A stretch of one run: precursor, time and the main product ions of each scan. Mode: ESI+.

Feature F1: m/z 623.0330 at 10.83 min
w (≤ 10 %): 457.985 333.949 290.930 541.009 309.953. m (10–30 %): 455.988 413.978 331.953 415.972 351.961 289.944 287.947 269.938 291.940 125.992 353.955. s (> 30 %): 623.031 540.006 477.991 558.018 475.994 393.972.

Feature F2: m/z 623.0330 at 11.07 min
w (≤ 10 %): 290.926 287.946 269.938 353.958 373.966 333.952 349.963. m (10–30 %): 413.978 455.988 558.017 415.973 289.943 351.960 125.991 541.012 248.979. s (> 30 %): 623.031 540.005 477.990 393.972 331.954 475.993.

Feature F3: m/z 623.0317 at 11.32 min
w (≤ 10 %): 329.957 333.952 457.984 204.974 349.963. m (10–30 %): 558.017 415.973 331.954 455.988 351.961 289.944 290.925 353.955 269.937 541.009 125.991. s (> 30 %): 623.031 540.007 477.989 393.970 475.993 413.978.

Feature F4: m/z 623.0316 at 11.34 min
w (≤ 10 %): 291.939 395.968 287.946 391.973 541.011 290.926. m (10–30 %): 331.954 413.977 558.017 455.989 415.974 351.960 289.945 125.992 269.938 373.964 353.957. s (> 30 %): 623.032 540.007 477.991 393.972 475.994.

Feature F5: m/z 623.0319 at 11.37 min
w (≤ 10 %): 290.927 291.940 287.948 274.933 267.941 329.959. m (10–30 %): 393.972 475.994 413.977 558.016 331.954 455.989 415.975 351.961 289.943 269.938 541.007 125.992. s (> 30 %): 623.031 540.006 477.990.

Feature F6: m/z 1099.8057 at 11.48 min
w (≤ 10 %): 1081.797 331.189 363.218 1082.802 345.206 327.196 109.065 133.101 225.187 243.194 349.202 121.101. s (> 30 %): 1099.804.

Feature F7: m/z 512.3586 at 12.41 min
w (≤ 10 %): 119.086. m (10–30 %): 132.102. s (> 30 %): 104.107 512.358.

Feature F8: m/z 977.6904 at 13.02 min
w (≤ 10 %): 497.343 105.110 86.096 975.702 478.331 484.367. m (10–30 %): 496.340 483.364. s (> 30 %): 104.107 482.360 977.691 184.073.

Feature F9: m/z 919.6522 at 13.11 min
w (≤ 10 %): 484.366 184.073 105.110. m (10–30 %): 483.362. s (> 30 %): 482.359 104.106.

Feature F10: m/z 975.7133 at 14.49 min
w (≤ 10 %): 512.397 184.073 105.110. m (10–30 %): 511.394. s (> 30 %): 510.392 104.107.

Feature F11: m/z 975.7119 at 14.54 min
w (≤ 10 %): 512.397 184.074 105.110. m (10–30 %): 511.395. s (> 30 %): 510.391 104.107.

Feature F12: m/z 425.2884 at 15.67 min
w (≤ 10 %): 330.762 331.265. s (> 30 %): 425.287 85.028.

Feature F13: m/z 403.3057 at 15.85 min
w (≤ 10 %): 172.141. m (10–30 %): 136.062 121.065. s (> 30 %): 171.138.

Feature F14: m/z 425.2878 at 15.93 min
w (≤ 10 %): 144.102 95.086 81.070. m (10–30 %): 85.028. s (> 30 %): 425.287.

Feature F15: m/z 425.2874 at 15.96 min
w (≤ 10 %): 144.101 95.085. m (10–30 %): 85.028. s (> 30 %): 425.286.

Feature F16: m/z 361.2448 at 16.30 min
w (≤ 10 %): 102.952 359.265 71.086 100.936 90.916. m (10–30 %): 122.979. s (> 30 %): 361.244 104.968.

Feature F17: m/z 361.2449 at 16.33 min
w (≤ 10 %): 122.979 102.952. m (10–30 %): 104.968. s (> 30 %): 361.245.

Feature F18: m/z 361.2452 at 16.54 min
w (≤ 10 %): 102.953. m (10–30 %): 104.968 122.979. s (> 30 %): 361.245.

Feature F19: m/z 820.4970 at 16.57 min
w (≤ 10 %): 635.486 196.073 803.489 351.218 111.043 203.179 618.479 364.213 250.190 132.102. m (10–30 %): 137.060 249.185 802.483 818.544 278.183 231.175 104.107 617.478 341.305. s (> 30 %): 277.180 820.495 184.073.

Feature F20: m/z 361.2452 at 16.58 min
w (≤ 10 %): 102.952. m (10–30 %): 104.968 122.979. s (> 30 %): 361.244.

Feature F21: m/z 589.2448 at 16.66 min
w (≤ 10 %): 530.229 587.227. m (10–30 %): 485.235 529.224. s (> 30 %): 589.244.

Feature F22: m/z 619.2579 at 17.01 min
w (≤ 10 %): 515.245 501.232 393.969 477.989. m (10–30 %): 587.229 540.007. s (> 30 %): 619.254 184.074.

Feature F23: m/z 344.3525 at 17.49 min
m (10–30 %): 74.060. s (> 30 %): 344.352.

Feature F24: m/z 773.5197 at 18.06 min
w (≤ 10 %): 771.599 335.258 333.243 86.097 125.000 611.465 259.208 104.107. m (10–30 %): 185.077 770.595 186.078. s (> 30 %): 184.074.

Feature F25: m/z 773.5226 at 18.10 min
w (≤ 10 %): 771.598 86.097 125.000 335.258 333.242 344.354. m (10–30 %): 185.077 770.593 186.079. s (> 30 %): 184.073.

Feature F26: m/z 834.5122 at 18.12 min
w (≤ 10 %): 618.481 278.184 185.077 364.212 650.507 832.580 351.218 249.184 341.305 802.486. m (10–30 %): 617.477 649.502. s (> 30 %): 184.073 834.508 277.180.

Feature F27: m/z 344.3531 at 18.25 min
m (10–30 %): 74.060. s (> 30 %): 344.352.

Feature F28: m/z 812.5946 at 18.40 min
w (≤ 10 %): 185.076 104.107 86.096 809.586 125.000. m (10–30 %): 810.595 812.587. s (> 30 %): 184.073.

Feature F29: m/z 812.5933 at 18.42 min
w (≤ 10 %): 185.077 104.107 809.587 86.097 125.000 186.078 132.103. m (10–30 %): 812.588 810.597. s (> 30 %): 184.074.

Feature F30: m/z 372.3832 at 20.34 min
m (10–30 %): 74.060. s (> 30 %): 372.383.

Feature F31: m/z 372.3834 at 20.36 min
m (10–30 %): 74.060. s (> 30 %): 372.383.

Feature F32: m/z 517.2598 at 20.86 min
m (10–30 %): 488.222. s (> 30 %): 517.259.

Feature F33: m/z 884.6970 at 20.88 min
w (≤ 10 %): 184.073 591.259. m (10–30 %): 132.102. s (> 30 %): 884.696 104.107.

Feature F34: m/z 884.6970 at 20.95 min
w (≤ 10 %): 591.260 184.074 609.270. m (10–30 %): 132.101. s (> 30 %): 884.695 104.107.

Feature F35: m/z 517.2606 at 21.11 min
m (10–30 %): 488.222. s (> 30 %): 517.259.

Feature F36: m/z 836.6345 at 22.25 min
w (≤ 10 %): 834.676 236.148 522.377 104.106 185.077 86.096 550.412 125.000. m (10–30 %): 836.633 834.595. s (> 30 %): 184.073.

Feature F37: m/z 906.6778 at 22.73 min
w (≤ 10 %): 184.073 538.258 625.264 105.111 178.107. m (10–30 %): 132.101 904.560 903.561. s (> 30 %): 906.678 104.107.

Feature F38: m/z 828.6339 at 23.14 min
w (≤ 10 %): 86.096. m (10–30 %): 132.102. s (> 30 %): 828.631 104.107 184.074.

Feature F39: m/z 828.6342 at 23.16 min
w (≤ 10 %): 185.077. m (10–30 %): 132.102. s (> 30 %): 828.633 104.107 184.074.

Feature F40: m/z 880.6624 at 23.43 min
w (≤ 10 %): 105.110 848.660 86.095 178.107. m (10–30 %): 132.101 184.072. s (> 30 %): 880.660 104.106.

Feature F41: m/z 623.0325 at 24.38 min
w (≤ 10 %): 290.926 125.992 373.966 353.957 287.949 395.966 274.933. m (10–30 %): 558.017 331.953 455.987 413.977 289.943 415.974 351.961 541.009 269.937 457.984. s (> 30 %): 623.032 540.006 393.971 475.993 477.989.

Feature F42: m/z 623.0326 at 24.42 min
w (≤ 10 %): 269.936 274.933 457.983 287.948 125.991. m (10–30 %): 455.988 475.994 331.955 413.976 558.019 415.972 351.960 289.943 290.927 329.958 541.010 291.939 353.954. s (> 30 %): 623.030 540.007 393.972 477.990.

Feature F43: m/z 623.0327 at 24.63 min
w (≤ 10 %): 290.927 353.957 333.949 311.948 287.949 541.010 395.967. m (10–30 %): 558.016 475.994 413.977 331.955 351.961 289.945 415.973 269.937 125.991 329.958. s (> 30 %): 623.031 540.007 477.991 393.971 455.989.

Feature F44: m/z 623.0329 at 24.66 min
w (≤ 10 %): 457.982 353.957 373.965 311.949. m (10–30 %): 475.995 331.954 413.977 455.990 415.975 351.960 289.943 125.992 291.939 269.938 287.950 290.927 541.011. s (> 30 %): 623.032 540.007 477.991 393.972 558.017.

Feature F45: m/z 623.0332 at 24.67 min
w (≤ 10 %): 287.948 290.929 125.992 457.984 333.951 353.956 395.969 541.010 373.965. m (10–30 %): 475.995 413.978 558.018 455.989 331.955 415.973 351.961 289.945 269.938. s (> 30 %): 623.032 540.007 393.971 477.990.

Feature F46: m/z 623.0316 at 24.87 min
w (≤ 10 %): 291.940 541.009 353.957 329.959 290.927 125.992 457.984 287.948 186.963. m (10–30 %): 455.988 558.015 413.977 331.954 351.961 289.944 415.972 269.937. s (> 30 %): 623.031 540.006 393.972 477.989 475.994.

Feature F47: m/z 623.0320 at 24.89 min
w (≤ 10 %): 541.009 353.956 373.965 333.949 269.938 287.947 329.957. m (10–30 %): 475.995 558.018 413.976 455.988 331.954 415.974 289.943 351.961 291.938 125.992 290.927. s (> 30 %): 623.031 540.006 477.989 393.971.

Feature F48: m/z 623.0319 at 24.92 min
w (≤ 10 %): 311.947 290.927 125.992 269.937 329.959 457.986 333.951. m (10–30 %): 558.018 455.988 331.954 413.977 415.975 351.961 289.944 541.011 291.940 353.958. s (> 30 %): 623.032 540.007 477.992 393.971 475.995.

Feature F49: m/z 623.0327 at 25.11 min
w (≤ 10 %): 292.925 274.933. m (10–30 %): 475.993 455.988 331.956 415.973 351.961 413.977 289.943 291.942 125.991 269.937. s (> 30 %): 623.031 540.006 393.973 477.991 558.018.

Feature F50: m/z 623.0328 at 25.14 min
w (≤ 10 %): 269.936 274.932. m (10–30 %): 331.956 455.989 413.978 558.020 415.973 351.961 289.943 125.992 290.928. s (> 30 %): 623.032 540.007 477.990 475.993 393.971.

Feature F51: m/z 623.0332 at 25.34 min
w (≤ 10 %): 274.933. m (10–30 %): 413.979 331.955 455.988 351.961 415.975 289.944 269.939 329.959 125.991 541.009. s (> 30 %): 623.031 540.007 393.971 477.992 475.996 558.017.

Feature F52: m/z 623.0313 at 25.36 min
m (10–30 %): 475.998 413.977 558.019 455.989 331.954 415.972 289.944 351.962 290.929 125.992. s (> 30 %): 623.032 540.007 477.991 393.972.

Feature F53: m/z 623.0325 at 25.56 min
m (10–30 %): 558.019 331.954 475.993 413.978 455.989 351.962 289.942 415.973 333.950 125.992. s (> 30 %): 623.032 540.007 393.971 477.989.

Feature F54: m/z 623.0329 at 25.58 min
m (10–30 %): 331.953 558.016 455.987 413.977 289.944 287.947 125.991. s (> 30 %): 623.032 540.006 477.990 475.993 393.970.

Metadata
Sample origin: Orbicella faveolata
Instrument: impact II
Preparation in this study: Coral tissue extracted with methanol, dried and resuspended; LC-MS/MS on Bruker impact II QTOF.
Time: Winter
Material: coral tissue extract
Dataset: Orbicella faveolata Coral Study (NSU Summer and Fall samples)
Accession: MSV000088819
